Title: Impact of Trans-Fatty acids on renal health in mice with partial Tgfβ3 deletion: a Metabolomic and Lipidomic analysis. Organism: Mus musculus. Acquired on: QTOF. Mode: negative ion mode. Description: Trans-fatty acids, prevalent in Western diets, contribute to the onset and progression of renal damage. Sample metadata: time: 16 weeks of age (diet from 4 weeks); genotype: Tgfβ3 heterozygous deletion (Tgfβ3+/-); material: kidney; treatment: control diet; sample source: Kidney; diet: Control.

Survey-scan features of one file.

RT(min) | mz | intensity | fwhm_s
14.68 | 728.524 | 1.9e3 | 18
14.68 | 987.479 | 1.9e3 | 10
14.68 | 1001.518 | 1.3e3 | 21
14.68 | 1026.483 | 1.2e3 | 13
14.70 | 891.436 | 2.8e3 | 13
14.70 | 797.525 | 2.5e3 | 20
14.70 | 1052.458 | 1.8e3 | 14
14.70 | 1124.730 | 1.3e3 | 12
14.70 | 877.471 | 1.2e3 | 15
14.70 | 880.495 | 1.2e3 | 11
14.71 | 1015.520 | 1.9e3 | 28
14.71 | 818.570 | 1.3e3 | 14
14.75 | 894.517 | 1.6e3 | 6
14.76 | 817.578 | 3.2e3 | 14
14.81 | 1004.044 | 1.6e3 | 11
14.81 | 884.494 | 1.4e3 | 36
14.83 | 786.563 | 2.2e3 | 23
14.83 | 870.447 | 1.6e3 | 25
14.85 | 967.539 | 1.9e3 | 36
14.85 | 856.495 | 1.6e3 | 8
14.85 | 303.233 | 1.4e3 | 19
14.85 | 853.469 | 1.2e3 | 15
14.86 | 867.435 | 3.9e3 | 19
14.86 | 983.519 | 2.7e3 | 41
14.86 | 373.045 | 1.5e3 | 236
14.86 | 936.432 | 1.2e3 | 20
14.88 | 1013.529 | 4.4e3 | 35
14.88 | 858.490 | 4.0e3 | 18
14.88 | 792.548 | 1.6e3 | 6
14.88 | 986.506 | 1.4e3 | 16
14.88 | 853.461 | 1.2e3 | 11
14.91 | 777.562 | 4.1e3 | 32
14.93 | 745.557 | 2.8e3 | 29
14.93 | 870.507 | 1.8e3 | 14
14.93 | 999.539 | 1.3e3 | 46
14.93 | 852.479 | 1.3e3 | 25
14.93 | 150.010 | 1.2e3 | 54
14.93 | 857.549 | 1.2e3 | 14
14.95 | 874.568 | 2.9e3 | 34
14.95 | 775.593 | 1.6e3 | 17
14.95 | 922.529 | 1.2e3 | 14
14.96 | 966.536 | 2.5e3 | 35
14.96 | 1041.551 | 1.3e3 | 33
14.96 | 935.533 | 1.1e3 | 19
14.98 | 982.516 | 5.3e3 | 31
14.98 | 981.522 | 3.3e3 | 33
14.98 | 794.548 | 2.4e3 | 28
14.98 | 952.508 | 1.5e3 | 32
15.00 | 801.612 | 4.1e3 | 24
15.00 | 950.506 | 2.8e3 | 35
15.00 | 792.521 | 2.2e3 | 10
15.00 | 270.971 | 1.2e3 | 32
15.01 | 906.575 | 4.2e3 | 50
15.01 | 830.947 | 3.1e3 | 143
15.01 | 700.524 | 3.0e3 | 25
15.01 | 1018.499 | 1.3e3 | 47
15.01 | 979.129 | 1.2e3 | 36
15.03 | 934.531 | 1.6e3 | 20
15.03 | 701.443 | 1.2e3 | 17
15.03 | 1040.540 | 1.2e3 | 46
15.05 | 972.555 | 4.5e3 | 35
15.05 | 1050.500 | 1.8e3 | 38
15.05 | 951.509 | 1.7e3 | 45
15.06 | 940.549 | 3.3e3 | 36
15.06 | 882.611 | 2.6e3 | 22
15.06 | 792.566 | 1.7e3 | 4
15.06 | 737.478 | 1.4e3 | 15
15.08 | 976.131 | 3.0e3 | 32
15.08 | 726.462 | 2.3e3 | 15
15.08 | 1009.541 | 1.2e3 | 46
15.08 | 770.614 | 1.2e3 | 10
15.10 | 923.629 | 5.3e3 | 12
15.10 | 816.616 | 2.2e3 | 6
15.10 | 723.462 | 1.4e3 | 11
15.13 | 725.459 | 4.8e3 | 15
15.13 | 780.411 | 2.9e3 | 14
15.15 | 770.381 | 2.7e3 | 14
15.15 | 821.637 | 1.5e3 | 17
15.15 | 817.618 | 1.2e3 | 16
15.16 | 924.496 | 1.7e3 | 13
15.16 | 934.521 | 1.4e3 | 19
15.16 | 872.452 | 1.3e3 | 34
15.18 | 918.459 | 4.6e3 | 14
15.18 | 908.504 | 3.7e3 | 17
15.18 | 917.453 | 3.1e3 | 15
15.18 | 978.130 | 2.1e3 | 39
15.18 | 920.535 | 1.7e3 | 11
15.18 | 92.922 | 1.1e3 | 35
15.20 | 1004.688 | 1.9e3 | 12
15.21 | 856.516 | 5.0e3 | 16
15.21 | 225.026 | 4.6e3 | 305
15.23 | 692.479 | 2.4e3 | 11
15.23 | 709.462 | 2.0e3 | 11
15.23 | 934.456 | 1.5e3 | 25
15.23 | 1186.766 | 1.3e3 | 12
15.25 | 1140.761 | 3.0e3 | 12
15.28 | 876.585 | 5.1e3 | 15
15.28 | 924.505 | 1.9e3 | 37
15.28 | 678.528 | 1.6e3 | 12
15.28 | 819.622 | 1.5e3 | 15
15.30 | 968.490 | 1.6e3 | 17
15.30 | 962.463 | 1.4e3 | 14
15.30 | 987.490 | 1.3e3 | 16
15.30 | 931.459 | 1.3e3 | 18
15.31 | 1023.519 | 1.2e3 | 52
15.33 | 1004.044 | 3.3e3 | 13
15.33 | 1023.437 | 2.6e3 | 17
15.33 | 909.447 | 2.4e3 | 16
15.33 | 941.473 | 1.8e3 | 19
15.33 | 884.504 | 1.7e3 | 22
15.33 | 827.625 | 1.6e3 | 17
15.33 | 893.453 | 1.5e3 | 15
15.33 | 1027.048 | 1.4e3 | 15
15.35 | 900.499 | 5.0e3 | 17
15.35 | 816.516 | 5.0e3 | 14
15.35 | 726.536 | 2.2e3 | 17
15.35 | 951.458 | 1.5e3 | 14
15.35 | 1005.546 | 1.3e3 | 15
15.36 | 955.549 | 3.9e3 | 15
15.36 | 894.470 | 3.3e3 | 15
15.36 | 931.585 | 2.0e3 | 13
15.36 | 978.446 | 1.6e3 | 20
15.38 | 674.512 | 4.0e3 | 13
15.38 | 1150.745 | 3.4e3 | 13
15.38 | 842.590 | 1.4e3 | 22
15.40 | 926.510 | 3.3e3 | 11
15.41 | 930.581 | 3.7e3 | 14
15.41 | 998.559 | 1.2e3 | 12
15.41 | 988.492 | 1.2e3 | 18
15.43 | 1030.703 | 5.4e3 | 10
15.43 | 936.467 | 5.2e3 | 10
15.43 | 935.462 | 3.2e3 | 11
15.43 | 675.516 | 1.7e3 | 13
15.45 | 946.577 | 4.8e3 | 12
15.45 | 240.061 | 2.5e3 | 218
15.45 | 821.554 | 2.4e3 | 62
15.45 | 984.698 | 1.9e3 | 9
15.45 | 921.492 | 1.3e3 | 11
15.45 | 1004.457 | 1.3e3 | 11
15.45 | 920.506 | 1.2e3 | 13
15.46 | 761.530 | 5.1e3 | 21
15.46 | 1008.537 | 1.4e3 | 59
15.48 | 888.469 | 2.6e3 | 9
15.48 | 762.551 | 2.6e3 | 25
15.48 | 879.504 | 1.3e3 | 15
15.48 | 1024.518 | 1.3e3 | 35
15.48 | 1015.558 | 1.2e3 | 11
15.50 | 902.600 | 2.4e3 | 20
15.50 | 887.464 | 2.0e3 | 16
15.53 | 820.553 | 3.7e3 | 29
15.53 | 283.264 | 1.6e3 | 21
15.55 | 925.512 | 1.2e3 | 34
15.56 | 866.464 | 4.5e3 | 14
15.56 | 269.131 | 2.0e3 | 132
15.56 | 880.521 | 1.6e3 | 28
15.58 | 943.487 | 2.0e3 | 27
15.60 | 896.496 | 4.5e3 | 29
15.60 | 953.472 | 4.0e3 | 21
15.60 | 303.233 | 2.4e3 | 20
15.60 | 1534.087 | 1.4e3 | 12
15.61 | 897.490 | 4.4e3 | 25
15.61 | 851.515 | 1.6e3 | 21
15.63 | 867.466 | 2.5e3 | 17
15.63 | 904.518 | 1.7e3 | 6
15.63 | 865.516 | 1.4e3 | 32
15.65 | 1170.771 | 2.2e3 | 17
15.65 | 426.968 | 2.1e3 | 251
15.66 | 929.510 | 1.9e3 | 31
15.68 | 864.512 | 2.9e3 | 27
15.68 | 898.489 | 2.1e3 | 30
15.70 | 912.565 | 3.5e3 | 25
15.70 | 916.468 | 2.2e3 | 27
15.70 | 944.491 | 1.2e3 | 26
15.73 | 980.455 | 4.6e3 | 34
15.73 | 964.484 | 1.9e3 | 37
15.73 | 982.459 | 1.5e3 | 47
15.73 | 701.459 | 1.3e3 | 20
15.75 | 911.564 | 5.1e3 | 25
15.75 | 979.450 | 2.9e3 | 37
15.75 | 1025.452 | 1.3e3 | 48
15.75 | 756.411 | 1.2e3 | 18
15.76 | 751.475 | 2.9e3 | 17
15.76 | 806.426 | 2.6e3 | 18
15.76 | 796.398 | 2.0e3 | 20
15.76 | 727.458 | 1.6e3 | 16
15.76 | 991.567 | 1.5e3 | 39
15.76 | 971.508 | 1.5e3 | 36
15.76 | 876.508 | 1.4e3 | 54
15.76 | 792.447 | 1.2e3 | 16
15.76 | 896.604 | 1.2e3 | 20
15.78 | 914.532 | 3.0e3 | 31
15.78 | 815.600 | 2.0e3 | 48
15.78 | 1000.519 | 1.8e3 | 57
15.78 | 902.440 | 1.4e3 | 28
15.78 | 1002.526 | 1.2e3 | 33
15.80 | 777.473 | 3.3e3 | 19
15.80 | 904.568 | 2.2e3 | 25
15.80 | 981.459 | 2.2e3 | 39
15.80 | 1007.539 | 1.7e3 | 49
15.81 | 761.577 | 4.5e3 | 13
15.81 | 762.570 | 2.7e3 | 10
15.81 | 928.516 | 2.0e3 | 38
15.81 | 1031.536 | 1.9e3 | 47
15.81 | 844.560 | 1.7e3 | 34
15.81 | 976.520 | 1.6e3 | 59
15.81 | 225.007 | 1.6e3 | 64
15.83 | 809.609 | 4.8e3 | 55
15.83 | 313.078 | 2.0e3 | 242
15.83 | 241.058 | 1.7e3 | 190
15.85 | 816.554 | 2.0e3 | 19
15.86 | 1150.780 | 1.5e3 | 20
15.86 | 1048.442 | 1.4e3 | 39
15.86 | 1032.536 | 1.4e3 | 32
15.88 | 970.501 | 2.2e3 | 37
15.88 | 1309.835 | 1.6e3 | 15
15.88 | 1013.543 | 1.3e3 | 21
15.90 | 636.557 | 4.5e3 | 13
15.90 | 1196.788 | 4.0e3 | 13
15.90 | 795.567 | 2.0e3 | 34
15.90 | 1082.696 | 1.4e3 | 15
15.91 | 735.476 | 1.4e3 | 14
15.91 | 848.582 | 1.3e3 | 18
15.91 | 1122.751 | 1.2e3 | 11
15.91 | 848.464 | 1.2e3 | 11
15.93 | 850.580 | 3.5e3 | 37
15.93 | 1310.837 | 1.3e3 | 10
15.93 | 1001.526 | 1.1e3 | 37
15.95 | 797.534 | 3.6e3 | 23
15.95 | 990.564 | 2.6e3 | 38
15.95 | 637.560 | 2.2e3 | 12
15.95 | 966.560 | 2.1e3 | 45
15.95 | 704.553 | 1.9e3 | 20
15.95 | 845.452 | 1.6e3 | 15
15.95 | 817.552 | 1.1e3 | 19
15.98 | 853.643 | 5.5e3 | 21
15.98 | 818.589 | 4.9e3 | 33
16.00 | 846.457 | 2.2e3 | 15
16.01 | 134.988 | 3.5e3 | 118
16.01 | 907.584 | 2.3e3 | 27
16.01 | 1018.703 | 1.3e3 | 12
16.03 | 718.538 | 3.5e3 | 15
16.03 | 984.538 | 1.4e3 | 52
16.03 | 954.589 | 1.2e3 | 20
16.05 | 851.581 | 1.9e3 | 34
16.05 | 799.546 | 1.4e3 | 42
16.06 | 906.581 | 4.0e3 | 33
16.06 | 801.473 | 2.2e3 | 9
16.06 | 870.570 | 1.6e3 | 15
16.06 | 890.580 | 1.3e3 | 10
16.08 | 1042.670 | 3.0e3 | 14
16.08 | 930.648 | 2.7e3 | 11
16.08 | 1148.766 | 1.6e3 | 9
16.08 | 656.583 | 1.3e3 | 13
16.08 | 830.426 | 1.3e3 | 7
16.08 | 775.474 | 1.2e3 | 8
16.08 | 820.398 | 1.2e3 | 7
16.10 | 762.538 | 2.5e3 | 20
16.11 | 869.567 | 2.1e3 | 10
16.11 | 852.628 | 1.5e3 | 15
16.11 | 944.590 | 1.2e3 | 11
16.13 | 913.579 | 4.4e3 | 18
16.15 | 1006.703 | 1.4e3 | 12
16.16 | 871.609 | 4.2e3 | 17
16.18 | 725.479 | 3.3e3 | 16
16.20 | 1028.055 | 3.3e3 | 12
16.20 | 352.856 | 1.9e3 | 41
16.21 | 739.495 | 4.1e3 | 16
16.21 | 774.398 | 3.4e3 | 23
16.21 | 967.555 | 1.6e3 | 62
16.23 | 768.448 | 3.7e3 | 17
16.23 | 762.369 | 2.8e3 | 25
16.23 | 926.568 | 1.5e3 | 17
16.25 | 891.596 | 1.6e3 | 20
16.25 | 691.424 | 1.3e3 | 10
16.25 | 949.585 | 1.2e3 | 64
16.26 | 701.475 | 1.9e3 | 15
16.28 | 874.580 | 3.8e3 | 25
16.30 | 886.548 | 1.9e3 | 10
16.30 | 1220.749 | 1.6e3 | 12
16.30 | 662.573 | 1.6e3 | 9
16.30 | 820.559 | 1.6e3 | 13
16.30 | 775.400 | 1.4e3 | 22
16.31 | 1106.755 | 4.0e3 | 12
16.31 | 887.562 | 4.0e3 | 13
16.31 | 859.591 | 2.9e3 | 38
16.31 | 1068.685 | 1.3e3 | 17
16.33 | 826.639 | 3.6e3 | 13
16.33 | 888.676 | 2.0e3 | 15
16.33 | 730.573 | 1.7e3 | 34
16.35 | 946.588 | 5.7e3 | 19
16.35 | 889.580 | 3.6e3 | 29
16.35 | 988.461 | 2.6e3 | 15
16.35 | 972.494 | 1.2e3 | 15
16.36 | 842.670 | 3.0e3 | 12
16.36 | 978.511 | 2.2e3 | 19
16.36 | 858.524 | 1.7e3 | 31
16.36 | 905.498 | 1.5e3 | 20
16.36 | 814.548 | 1.4e3 | 29
16.36 | 851.565 | 1.4e3 | 56
16.38 | 910.518 | 4.5e3 | 18
16.38 | 824.545 | 3.3e3 | 29
16.38 | 860.540 | 2.9e3 | 15
16.38 | 904.506 | 1.6e3 | 21
16.38 | 999.503 | 1.5e3 | 15
16.38 | 928.519 | 1.2e3 | 25
16.40 | 919.468 | 4.0e3 | 15
16.40 | 1032.718 | 2.6e3 | 12
16.40 | 987.457 | 1.8e3 | 13
16.40 | 977.521 | 1.5e3 | 27
16.40 | 904.571 | 1.5e3 | 6
16.41 | 942.561 | 1.6e3 | 26
16.41 | 756.554 | 1.4e3 | 19
16.43 | 906.627 | 1.7e3 | 9
16.43 | 861.546 | 1.7e3 | 24
16.43 | 936.527 | 1.6e3 | 31
16.43 | 937.512 | 1.3e3 | 22
16.45 | 1175.774 | 3.9e3 | 13
16.45 | 1002.708 | 3.8e3 | 14
16.45 | 848.539 | 2.1e3 | 21
16.45 | 979.515 | 1.2e3 | 27
16.48 | 924.588 | 3.0e3 | 66
16.48 | 737.556 | 1.3e3 | 20
16.48 | 370.003 | 1.3e3 | 53
16.50 | 872.529 | 1.2e3 | 7
16.51 | 1178.778 | 4.3e3 | 12
16.51 | 795.545 | 1.8e3 | 14
16.51 | 800.660 | 1.7e3 | 13
16.53 | 937.478 | 1.6e3 | 13
16.53 | 1132.771 | 1.2e3 | 10
16.53 | 956.512 | 1.2e3 | 29
16.55 | 887.541 | 3.0e3 | 16
16.55 | 881.502 | 2.0e3 | 15
16.55 | 914.652 | 1.5e3 | 11
16.55 | 932.517 | 1.5e3 | 32
16.55 | 927.499 | 1.3e3 | 19
16.56 | 895.468 | 5.4e3 | 14
16.56 | 852.656 | 4.2e3 | 12
16.56 | 1032.448 | 1.5e3 | 18
16.56 | 872.488 | 1.3e3 | 14
16.58 | 990.709 | 5.7e3 | 11
16.58 | 964.461 | 3.1e3 | 17
16.58 | 878.514 | 2.0e3 | 33
16.58 | 791.550 | 1.8e3 | 8
16.58 | 912.523 | 1.7e3 | 22
16.58 | 963.458 | 1.7e3 | 21
16.58 | 888.468 | 1.7e3 | 32
16.58 | 98.939 | 1.4e3 | 38
16.58 | 884.524 | 1.3e3 | 14
16.58 | 908.601 | 1.2e3 | 35
16.60 | 777.559 | 5.4e3 | 47
16.60 | 954.508 | 2.3e3 | 18
16.60 | 880.513 | 2.2e3 | 17
16.60 | 889.475 | 1.6e3 | 22
16.60 | 933.469 | 1.6e3 | 30
16.61 | 890.481 | 1.8e3 | 14
16.61 | 814.591 | 1.7e3 | 37
16.61 | 793.600 | 1.5e3 | 11
16.63 | 728.554 | 3.3e3 | 28
16.63 | 948.498 | 1.3e3 | 16
16.63 | 808.507 | 1.2e3 | 15
16.65 | 729.474 | 4.6e3 | 15
16.65 | 844.608 | 3.3e3 | 8
16.65 | 868.607 | 2.7e3 | 29
16.65 | 738.369 | 1.6e3 | 9
16.65 | 715.494 | 1.4e3 | 10
16.65 | 341.109 | 1.3e3 | 143
16.66 | 748.399 | 2.9e3 | 13
16.66 | 740.367 | 1.4e3 | 10
16.68 | 703.475 | 2.5e3 | 15
16.71 | 799.416 | 4.4e3 | 22
16.71 | 788.385 | 3.5e3 | 26
16.73 | 758.425 | 2.4e3 | 17
16.73 | 727.490 | 2.0e3 | 11
16.73 | 785.438 | 1.4e3 | 22
16.73 | 897.563 | 1.3e3 | 12
16.75 | 798.646 | 2.9e3 | 12
16.75 | 751.494 | 2.8e3 | 19
16.75 | 473.284 | 2.5e3 | 197
16.75 | 912.635 | 1.4e3 | 12
16.75 | 786.430 | 1.2e3 | 26
16.76 | 800.413 | 3.9e3 | 22
16.78 | 754.561 | 1.5e3 | 41
16.78 | 142.993 | 1.3e3 | 18
16.80 | 794.463 | 4.6e3 | 18
16.80 | 765.510 | 4.2e3 | 18
16.80 | 872.682 | 2.8e3 | 14
16.80 | 787.511 | 2.0e3 | 15
16.80 | 756.574 | 1.2e3 | 14
16.81 | 754.494 | 5.1e3 | 18
16.81 | 1168.791 | 1.8e3 | 16
16.81 | 800.557 | 1.6e3 | 24
16.81 | 770.525 | 1.3e3 | 12
16.81 | 1100.706 | 1.2e3 | 10
16.83 | 1016.724 | 5.4e3 | 15
16.83 | 968.579 | 2.7e3 | 34
16.83 | 987.717 | 1.8e3 | 14
16.85 | 297.047 | 2.1e3 | 276
16.85 | 1024.660 | 2.0e3 | 18
16.85 | 752.497 | 1.4e3 | 17
16.85 | 817.620 | 1.3e3 | 9
